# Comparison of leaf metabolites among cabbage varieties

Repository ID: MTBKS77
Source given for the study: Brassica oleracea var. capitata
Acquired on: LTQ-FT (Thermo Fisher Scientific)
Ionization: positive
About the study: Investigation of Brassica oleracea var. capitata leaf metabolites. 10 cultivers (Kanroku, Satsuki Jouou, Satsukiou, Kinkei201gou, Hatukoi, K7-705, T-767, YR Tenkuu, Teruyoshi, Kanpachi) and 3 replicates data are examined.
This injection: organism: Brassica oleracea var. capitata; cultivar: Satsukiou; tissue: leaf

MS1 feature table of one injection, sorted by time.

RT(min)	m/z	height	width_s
8.23	211.064	6.8e3	23
8.28	210.059	2.1e4	23
8.28	366.285	1.0e4	30
8.28	223.439	6.8e3	45
8.28	379.967	6.5e3	12
8.31	437.972	3.3e4	29
8.31	438.980	2.7e4	20
8.31	906.428	1.9e4	43
8.31	234.061	1.1e4	27
8.31	351.013	7.2e3	10
8.37	266.232	2.8e4	12
8.37	441.066	2.5e4	18
8.37	230.990	2.1e4	22
8.37	423.017	9.1e3	21
8.37	380.041	6.4e3	93
8.37	159.114	5.4e3	23
8.37	230.986	4.9e3	39
8.41	310.113	2.2e4	21
8.41	308.091	1.9e4	25
8.41	193.034	6.9e3	22
8.41	402.077	6.8e3	25
8.41	438.967	6.1e3	16
8.44	235.182	1.9e4	12
8.44	324.238	5.9e3	14
8.44	310.106	4.7e3	11
8.44	381.026	3.6e3	33
8.47	441.066	3.1e4	23
8.47	438.980	2.8e4	25
8.47	619.043	1.1e4	36
8.47	1101.734	7.7e3	21
8.47	609.234	4.7e3	25
8.52	409.019	3.2e4	13
8.52	811.903	7.7e3	33
8.55	159.113	3.2e4	39
8.55	382.029	1.1e4	25
8.55	424.040	1.1e4	18
8.55	380.036	9.2e3	67
8.55	437.959	5.7e3	23
8.58	249.206	2.2e4	15
8.61	266.232	3.5e4	16
